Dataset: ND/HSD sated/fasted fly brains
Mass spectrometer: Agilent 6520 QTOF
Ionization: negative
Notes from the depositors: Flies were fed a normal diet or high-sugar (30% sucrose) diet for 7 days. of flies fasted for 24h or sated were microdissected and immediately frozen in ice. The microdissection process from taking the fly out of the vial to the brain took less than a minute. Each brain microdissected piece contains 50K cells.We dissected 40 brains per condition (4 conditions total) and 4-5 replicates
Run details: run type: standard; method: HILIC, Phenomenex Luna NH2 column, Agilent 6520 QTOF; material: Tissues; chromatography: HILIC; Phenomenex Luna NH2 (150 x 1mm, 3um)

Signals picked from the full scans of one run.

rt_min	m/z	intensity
24.08	551.006	2.6e3
24.08	673.062	2.0e3
24.08	399.098	1.9e3
24.08	481.533	1.7e3
24.08	461.053	1.6e3
24.10	422.534	8.6e3
24.10	134.047	6.1e3
24.10	520.523	5.6e3
24.10	434.540	3.4e3
24.10	503.011	2.7e3
24.10	461.523	2.4e3
24.10	252.923	2.0e3
24.11	396.865	1.3e4
24.11	395.869	3.7e3
24.13	414.871	4.0e3
24.13	432.832	1.7e3
24.13	766.107	1.6e3
24.16	594.775	1.6e3
24.16	431.834	1.5e3
24.16	533.812	1.5e3
24.23	210.918	3.4e3
24.23	371.539	2.7e3
24.26	194.905	1.7e3
24.51	382.551	3.8e3
24.58	210.921	4.2e3
24.60	364.890	2.4e3
24.70	473.842	1.7e3
24.80	552.812	1.6e3
24.85	233.924	5.3e3
24.98	194.936	1.5e3
25.31	138.935	1.6e3
25.40	364.889	2.9e3
25.48	552.808	1.5e3
25.61	491.801	1.5e3
25.65	366.886	1.5e3
25.73	413.826	1.6e3
25.85	414.870	2.1e3
25.96	132.937	2.9e3
25.98	414.864	2.2e3
26.03	473.847	1.9e3
26.05	413.828	1.5e3
26.11	272.883	1.5e3
26.23	490.801	3.4e3
26.23	194.937	1.5e3
26.26	192.903	2.8e3
26.30	337.898	3.5e3
26.31	412.824	5.3e3
26.33	312.899	3.6e3
26.35	543.944	6.3e3
26.35	534.809	5.7e3
26.35	275.017	1.7e3
26.36	336.898	1.4e4
26.36	426.023	1.4e4
26.36	291.084	3.6e3
26.36	527.968	2.3e3
26.36	194.905	1.8e3
26.36	503.999	1.7e3
26.36	413.826	1.6e3
26.36	457.831	1.5e3
26.38	505.988	4.3e4
26.38	547.944	3.8e3
26.38	594.775	2.0e3
26.40	476.840	3.3e3
26.40	565.953	3.1e3
26.43	414.872	3.4e3
26.43	338.897	2.8e3
26.45	552.813	2.3e3
26.61	155.947	5.9e3
26.63	414.866	2.4e3
26.73	270.882	3.5e3
26.75	258.921	4.8e3
26.76	136.937	1.4e4
26.83	550.768	2.1e3
26.88	430.835	4.4e3
26.98	138.936	1.5e3
27.01	174.955	8.3e3
27.03	173.958	1.1e4
27.06	352.858	7.5e3
27.08	172.958	8.2e4
27.08	154.947	5.5e4
27.08	294.889	4.9e3
27.08	186.974	2.2e3
27.13	311.902	2.8e3
27.15	292.891	2.5e4
27.15	233.924	6.5e3
27.15	137.937	1.9e3
27.15	413.826	1.6e3
27.16	225.011	1.2e4
27.16	370.868	9.6e3
27.16	274.881	4.2e3
27.20	232.925	3.8e4
27.20	310.902	1.2e4
27.20	293.891	5.6e3
27.20	214.914	3.0e3
27.21	156.945	4.9e3
27.21	371.868	2.6e3
27.21	354.856	2.1e3
27.23	210.923	5.1e3
27.26	314.025	1.8e3
27.31	235.182	2.1e3
27.35	196.904	2.1e3
27.38	281.249	3.3e3
27.41	234.922	5.7e3
27.46	194.905	1.7e3
27.48	287.911	2.9e3
27.50	286.912	1.3e4
27.55	293.176	1.5e3
27.56	248.972	1.7e4
27.56	255.234	6.6e3
27.63	283.264	3.3e3
27.63	366.886	2.6e3
27.66	364.889	5.0e3
27.71	288.909	6.1e3
27.83	210.927	5.2e3
27.85	270.883	2.2e3
27.85	442.866	1.6e3
27.90	208.934	8.5e3
28.03	414.870	1.5e3
28.30	287.911	1.9e3
28.35	194.905	1.8e3
28.56	194.908	1.6e3
28.58	414.867	1.6e3
28.58	285.096	1.5e3
28.95	194.906	1.7e3
28.96	366.886	1.7e3
29.05	150.936	1.5e3
29.11	354.855	1.5e3
29.26	1030.014	1.5e3
29.31	235.181	1.5e3
29.40	285.098	1.8e3
29.41	176.045	2.6e3
29.41	193.054	1.5e3
29.45	247.043	1.6e3
29.53	285.047	1.5e3
29.58	430.834	1.9e3
29.60	208.070	1.9e3
29.61	258.921	2.5e3
29.61	335.901	1.7e3
29.68	157.123	2.2e3
30.08	285.099	1.7e3
30.15	274.882	1.7e3
30.33	274.880	1.4e3
30.43	283.264	1.7e3
30.53	270.883	1.5e3
30.60	156.944	1.4e3
30.71	370.868	2.7e3
30.75	210.926	3.0e3
30.81	270.885	1.7e3
31.03	270.882	1.5e3
31.26	176.045	2.3e3
31.75	210.929	2.5e3
32.05	210.927	2.6e3
32.08	285.046	1.7e3
32.10	997.015	1.6e3
32.45	247.042	1.6e3
32.76	983.996	1.5e3
32.83	208.071	1.8e3
32.98	283.264	1.5e3
33.00	247.042	1.6e3
33.10	234.922	2.1e3
33.10	156.945	1.4e3
33.49	283.264	1.6e3
33.54	270.882	1.5e3
33.68	208.071	1.7e3
33.68	234.923	1.7e3
33.68	247.042	1.7e3
33.69	248.972	3.0e3
33.71	370.868	1.8e3
33.76	174.956	1.9e3
33.78	210.927	3.1e3
33.91	208.069	1.5e3
34.06	174.954	1.5e3
34.31	247.042	1.5e3
34.99	247.042	1.8e3
35.24	157.124	2.1e3
35.44	173.959	1.8e3
35.53	210.927	2.8e3
35.53	234.923	1.8e3
36.34	210.925	2.2e3
36.74	208.071	1.7e3
